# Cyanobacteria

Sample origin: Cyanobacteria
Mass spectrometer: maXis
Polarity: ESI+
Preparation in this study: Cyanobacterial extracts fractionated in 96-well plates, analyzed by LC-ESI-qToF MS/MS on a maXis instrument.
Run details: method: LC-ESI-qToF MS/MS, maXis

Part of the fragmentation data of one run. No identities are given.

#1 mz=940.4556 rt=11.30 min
Mass: 494.566 495.568 226.953 522.597 430.919 523.596 770.832 362.928 508.573 809.865
norm. int.: 100 51 42 24 15 13 12 12 12 11

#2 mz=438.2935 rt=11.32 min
Mass: 271.154 371.162 111.117 155.066 397.981 120.990 242.291 436.325 436.148 410.211
norm. int.: 100 100 93 92 90 82 82 82 77 75

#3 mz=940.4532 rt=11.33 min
Mass: 494.565 495.574 226.952 522.595 362.925 634.874 702.871 498.911 265.967 524.606
norm. int.: 100 37 29 29 24 16 16 15 15 14

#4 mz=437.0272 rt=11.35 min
Mass: 434.282 435.219 170.015 405.340 225.254 184.887 296.077 372.162 186.226 264.157
norm. int.: 100 68 46 44 43 42 41 41 40 40

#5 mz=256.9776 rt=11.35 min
Mass: 221.224 120.985 97.064 255.222 217.044 240.275 254.092 129.993
norm. int.: 100 90 84 82 80 80 80 74

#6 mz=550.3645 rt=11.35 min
Mass: 481.258 287.150 441.297 282.316 503.243 548.590 508.541 467.158 305.187 277.861
norm. int.: 100 54 43 37 33 33 32 31 30 27

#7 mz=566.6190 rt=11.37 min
Mass: 226.951 430.914 362.924 158.965 294.938 566.620 431.917 564.610 309.243 547.335
norm. int.: 100 79 69 51 45 26 25 20 18 18

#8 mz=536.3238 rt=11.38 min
Mass: 284.293 197.978 534.360 533.570 534.584 285.292 265.963 226.944 469.325 270.312
norm. int.: 100 58 56 44 44 42 39 36 35 34

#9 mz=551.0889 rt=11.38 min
Mass: 481.258 549.248 549.361 122.098 354.380 127.040 344.943 158.970 226.956 327.137
norm. int.: 100 33 28 24 24 23 23 23 22 22

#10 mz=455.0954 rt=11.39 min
Mass: 452.520 453.518 453.244 453.274 413.264 305.173 275.904 387.185 419.249 229.069
norm. int.: 100 64 22 18 16 16 14 13 13 13

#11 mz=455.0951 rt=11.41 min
Mass: 452.516 453.523 453.232 254.279 243.293 453.407 391.237 167.106 413.262 453.479
norm. int.: 100 58 12 12 11 11 10 9 9 9

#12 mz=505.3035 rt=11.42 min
Mass: 437.233 503.485 503.330 216.918 171.064 449.301 465.337 439.238 441.293 502.501
norm. int.: 100 82 55 53 48 44 44 41 40 39

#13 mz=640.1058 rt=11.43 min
Mass: 283.261 300.971 226.953 570.327 638.454 282.318 543.978 390.356 293.195 155.074
norm. int.: 100 45 40 40 40 39 39 36 33 32

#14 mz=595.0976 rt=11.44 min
Mass: 593.512 226.951 525.288 184.886 592.638 252.876 320.869 592.398 593.328 210.226
norm. int.: 100 35 33 29 29 28 26 25 24 22

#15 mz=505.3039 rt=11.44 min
Mass: 503.281 437.232 438.232 421.216 441.302 294.321 503.463 464.261 502.277 268.308
norm. int.: 100 58 43 35 34 33 30 29 26 26

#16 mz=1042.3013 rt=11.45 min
Mass: 226.952 495.571 430.914 566.889 362.929 496.560 605.911 702.856 278.213 838.833
norm. int.: 100 20 20 20 18 16 13 13 12 12

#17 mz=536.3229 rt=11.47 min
Mass: 533.570 284.295 533.373 534.340 534.579 492.559 469.332 265.961 226.952 366.148
norm. int.: 100 82 76 65 64 58 48 47 44 42

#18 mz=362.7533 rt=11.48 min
Mass: 226.952 158.964 361.140 227.953 361.229 360.204 320.235 296.879 359.955 130.011
norm. int.: 100 48 11 10 10 9 6 6 6 6

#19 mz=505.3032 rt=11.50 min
Mass: 437.231 503.283 503.487 256.261 320.860 254.298 456.836 469.303 285.110 435.221
norm. int.: 100 59 40 31 27 26 26 24 23 23

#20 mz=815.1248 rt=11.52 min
Mass: 813.565 226.949 705.431 644.415 323.107 305.108 158.962 747.562 812.536 319.185
norm. int.: 100 96 63 62 60 51 48 48 46 45

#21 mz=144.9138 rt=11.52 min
Mass: 121.966 103.956 131.963 123.963 105.955 133.961 122.970 135.104 132.967 72.008
norm. int.: 100 67 67 33 30 29 14 10 7 4

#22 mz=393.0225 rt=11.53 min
Mass: 226.955 390.256 158.963 391.205 147.114 199.027 254.984 235.084 325.061 341.750
norm. int.: 100 95 86 59 56 53 46 45 44 42

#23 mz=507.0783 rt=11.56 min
Mass: 441.303 371.165 504.507 469.345 439.161 438.253 505.327 232.980 505.548 421.228
norm. int.: 100 79 79 63 61 57 57 51 50 46

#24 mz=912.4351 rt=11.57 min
Mass: 494.564 495.570 226.950 496.582 265.964 158.967 430.910 776.893 909.643 910.653
norm. int.: 100 48 35 17 15 13 10 10 10 9

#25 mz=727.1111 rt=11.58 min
Mass: 226.950 685.434 565.468 686.431 618.407 96.051 430.919 271.190 129.993 253.879
norm. int.: 100 79 42 41 38 33 33 31 30 28

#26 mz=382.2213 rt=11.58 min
Mass: 158.154 227.088 226.949 306.130 107.967 315.194 307.228 342.203 270.977 281.095
norm. int.: 100 66 64 62 60 56 52 51 47 47

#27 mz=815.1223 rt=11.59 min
Mass: 226.950 362.925 680.593 200.969 474.947 337.130 811.556 270.977 323.116 644.441
norm. int.: 100 55 37 31 29 28 28 27 26 24

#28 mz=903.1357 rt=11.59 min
Mass: 226.953 362.928 634.871 770.844 702.873 430.912 158.966 227.952 498.910 456.314
norm. int.: 100 29 19 18 17 15 12 12 12 10

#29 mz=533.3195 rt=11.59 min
Mass: 226.951 531.351 531.578 398.354 352.353 531.388 284.295 530.409 305.159 463.283
norm. int.: 100 66 61 49 46 43 42 40 37 37

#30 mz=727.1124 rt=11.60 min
Mass: 685.441 226.950 725.490 252.877 657.370 430.909 725.455 724.490 725.595 686.446
norm. int.: 100 88 61 60 60 52 46 43 42 41
